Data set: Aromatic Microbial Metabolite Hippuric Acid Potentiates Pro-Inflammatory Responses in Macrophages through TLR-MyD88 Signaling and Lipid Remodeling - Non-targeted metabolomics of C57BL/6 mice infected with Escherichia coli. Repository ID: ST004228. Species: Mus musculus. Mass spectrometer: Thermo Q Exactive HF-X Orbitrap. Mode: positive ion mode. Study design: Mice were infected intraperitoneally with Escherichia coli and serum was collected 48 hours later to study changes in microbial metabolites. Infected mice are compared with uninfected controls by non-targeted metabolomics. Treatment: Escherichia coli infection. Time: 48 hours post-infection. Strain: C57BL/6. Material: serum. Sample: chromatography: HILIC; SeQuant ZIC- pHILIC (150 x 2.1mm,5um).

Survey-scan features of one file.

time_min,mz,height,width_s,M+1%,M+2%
0.17,149.024,8.7e6,13,-,-
0.21,171.113,7.5e6,16,-,-
0.31,151.097,7.9e6,8,-,-
0.38,149.024,8.5e6,10,-,-
0.44,151.097,8.0e6,11,-,-
0.46,104.071,1.7e7,22,-,-
0.48,212.096,3.5e7,11,-,-
0.56,239.140,7.4e6,7,-,-
0.65,149.024,8.4e6,9,-,-
0.69,104.071,1.6e7,7,-,-
0.80,212.096,3.6e7,18,-,-
0.80,104.071,1.7e7,18,-,-
0.80,149.024,8.3e6,9,-,-
0.86,104.071,1.7e7,18,-,-
0.86,171.113,7.8e6,46,-,-
0.90,212.096,3.9e7,11,-,-
0.98,149.024,7.9e6,7,-,-
0.98,151.097,7.8e6,8,-,-
0.98,239.140,7.6e6,11,-,-
0.98,135.102,7.0e6,5,-,-
1.03,151.097,7.8e6,6,-,-
1.19,212.096,4.1e7,14,-,-
1.21,239.140,7.5e6,35,-,-
1.30,327.232,7.9e7,7,23,3
1.30,329.248,7.8e6,7,21,-
1.30,362.270,7.2e6,7,23,-
1.32,303.232,2.7e8,7,22,2
1.32,301.217,4.9e7,7,21,4
1.32,285.222,1.5e7,7,20,-
1.32,305.248,1.3e7,7,23,-
1.32,320.259,8.6e6,7,21,-
1.32,338.270,7.0e6,7,23,-
1.32,91.055,6.8e6,25,8,-
1.34,279.232,1.9e7,7,18,-
1.37,714.470,2.0e8,6,45,11
1.37,473.193,2.7e7,6,25,4
1.37,307.129,1.2e7,6,14,-
1.37,429.374,9.9e6,6,30,-
1.37,159.077,8.1e6,9,-,-
1.39,441.789,8.2e6,6,44,-
1.41,300.199,1.7e7,9,36,-
1.43,376.260,3.4e7,19,21,2
1.43,393.287,2.3e7,19,20,2
1.43,149.024,1.3e7,12,-,-
1.49,243.183,1.1e7,21,-,-
1.62,123.081,8.4e6,20,-,-
1.65,212.096,2.1e7,28,-,-
1.76,526.294,1.5e7,18,29,5
1.78,502.294,1.9e7,15,25,4
1.78,478.294,1.5e7,15,28,4
1.80,524.372,1.4e8,13,29,5
1.80,568.341,1.2e8,17,32,5
1.80,426.358,1.8e7,17,30,5
1.80,546.357,1.3e7,16,35,7
1.82,424.343,7.1e6,16,27,-
1.84,400.343,1.6e7,15,26,3
1.86,522.356,1.0e8,15,30,-
1.86,544.341,9.0e7,15,31,4
1.86,57.815,1.2e7,11,-,-
1.86,55.148,1.0e7,12,-,-
1.86,184.074,8.7e6,16,7,-
1.88,520.341,5.0e8,12,29,2
1.88,496.341,4.5e8,10,27,4
1.88,542.325,1.4e7,12,28,-
1.88,55.148,1.1e7,6,-,-
1.88,55.148,9.3e6,10,-,-
1.88,518.325,8.6e6,11,31,36
1.88,398.327,8.2e6,12,21,-
1.89,494.325,1.5e7,8,25,21
1.89,57.815,1.2e7,7,-,-
1.89,195.123,8.7e6,55,17,-
1.89,372.311,8.4e6,9,23,-
1.91,174.113,1.9e7,7,8,-
1.93,535.036,1.8e7,8,22,14
1.95,194.082,4.4e7,4,11,-
1.95,151.097,3.8e7,4,5,2
1.95,168.123,2.8e7,4,-,-
1.95,192.160,1.9e7,4,8,-
1.95,160.097,9.6e6,4,5,-
1.95,111.054,9.5e6,12,-,-
1.97,158.082,7.9e6,4,-,-
2.01,190.108,1.7e7,6,10,-
2.03,212.096,1.7e8,15,8,4
2.03,194.085,2.5e7,12,7,4
2.03,171.113,2.4e7,12,8,-
2.03,141.114,1.3e7,13,5,-
2.04,104.071,3.6e7,4,4,-
2.10,104.071,3.3e7,15,-,-
2.25,123.056,1.2e7,7,-,-
2.34,123.056,2.3e7,6,-,-
2.34,153.066,8.6e6,8,-,-
2.40,149.024,7.7e6,22,-,-
2.44,153.066,9.7e6,6,-,-
2.51,123.056,2.4e7,11,-,-
2.55,151.097,1.0e7,12,-,-
2.64,123.056,3.2e7,4,-,-
2.68,135.102,7.2e6,99,-,-
2.70,202.181,1.6e7,9,-,-
2.70,153.066,1.5e7,16,-,-
2.70,151.097,1.4e7,17,6,-
2.70,194.082,1.1e7,8,-,-
2.70,168.123,1.0e7,9,6,-
2.70,239.140,7.8e6,15,-,-
2.70,114.092,7.0e6,108,7,-
2.79,123.056,1.0e8,6,-,-
2.79,153.066,1.8e7,6,-,-
2.79,194.082,1.3e7,7,10,-
2.79,168.123,1.1e7,17,-,-
2.81,520.341,1.5e8,20,29,3
2.81,496.341,1.4e8,13,26,4
2.81,524.372,4.7e7,20,28,4
2.81,148.043,4.5e7,3,-,-
2.81,522.357,3.2e7,26,28,-
2.81,544.341,2.7e7,21,30,3
2.81,195.123,1.1e7,54,-,-
2.83,123.056,3.4e8,3,7,-
2.83,202.181,3.3e8,4,12,-
2.83,186.086,3.4e7,4,-,-
2.83,111.054,2.0e7,4,-,-
2.83,149.046,1.6e7,4,-,-
2.83,150.039,1.2e7,3,-,-
2.83,251.103,1.0e7,3,-,-
2.83,426.322,9.8e6,4,23,-
2.83,156.041,9.6e6,3,11,-
2.83,355.264,7.4e6,4,23,-
2.83,124.039,7.2e6,4,-,-
2.85,153.066,4.2e8,6,7,-
2.85,154.050,6.3e7,4,7,-
2.85,231.073,5.6e7,3,6,1
2.85,136.040,3.0e7,4,6,-
2.85,188.092,2.4e7,4,-,-
2.85,134.060,2.2e7,6,9,-
2.85,188.067,2.1e7,4,6,-
2.85,266.152,1.8e7,4,11,-
2.85,177.066,1.5e7,4,-,-
2.85,539.042,1.1e7,6,26,15
2.85,247.108,1.1e7,3,-,-
2.85,190.108,8.9e6,6,-,-
2.85,274.184,7.6e6,4,-,-
2.87,144.066,3.7e7,4,5,2
2.88,276.108,7.5e6,6,10,-
2.90,151.097,9.3e6,47,-,-
2.90,248.168,7.7e6,8,11,-
2.90,169.061,6.9e6,7,7,-
2.92,212.096,3.7e7,7,-,-
2.96,118.087,1.1e7,26,5,-
2.96,154.070,8.2e6,8,-,-
3.00,206.082,7.1e6,9,9,-
3.07,212.103,1.5e7,13,10,-
3.09,212.096,4.8e7,11,-,-
3.13,104.071,1.5e7,19,-,-
3.15,220.118,8.2e6,4,-,-
3.18,123.056,2.3e7,19,-,-
3.18,202.181,1.2e7,6,-,-
3.18,149.024,7.7e6,20,-,-
3.20,212.096,5.3e7,6,-,-
3.20,148.043,1.4e7,8,-,-
3.22,220.118,5.6e7,6,9,-
3.22,224.092,7.9e6,6,-,-
3.26,148.043,1.3e7,9,-,-
3.26,202.181,1.0e7,9,-,-
3.28,212.096,5.1e7,9,-,-
3.31,74.060,8.8e6,9,4,-
3.33,220.118,8.7e7,8,10,1
3.33,194.085,7.6e6,63,8,-
3.39,123.056,1.9e7,7,-,-
3.43,171.150,6.9e6,11,-,-
3.45,212.096,5.3e7,24,-,-
3.45,149.024,7.5e6,20,-,-
3.46,104.071,1.4e7,11,-,-
3.50,171.150,8.4e6,11,8,-
3.50,195.123,7.2e6,19,-,-
3.52,171.077,1.1e7,11,7,-
3.59,171.077,1.1e7,4,-,-
3.61,153.066,3.0e7,11,-,-
3.61,202.181,7.8e6,4,-,-
3.65,123.056,1.2e7,7,-,-
3.73,104.071,1.6e7,17,-,-
3.73,132.066,1.4e7,6,-,-
3.78,153.066,2.1e7,16,-,-
3.82,212.096,5.0e7,4,-,-
3.82,114.055,1.4e7,8,5,-
3.84,132.066,2.6e7,12,5,1
3.84,104.071,1.7e7,8,-,-
3.84,232.155,1.5e7,21,11,-
3.84,135.102,6.9e6,19,7,-
3.88,220.118,1.1e7,10,-,-
3.95,194.085,7.7e6,4,-,-
3.97,212.096,5.7e7,10,-,-
3.97,104.071,1.7e7,10,-,-
3.97,114.067,1.2e7,4,-,-
3.99,162.077,9.6e6,4,-,-
4.03,149.024,7.7e6,25,-,-
4.06,114.067,5.7e7,6,-,-
4.08,162.076,2.4e7,6,-,-
4.08,104.071,1.8e7,28,5,-
4.08,141.066,9.8e6,6,-,-
4.10,194.085,7.7e6,13,-,-
4.10,171.113,6.9e6,34,-,-
4.16,114.067,1.6e8,4,-,-
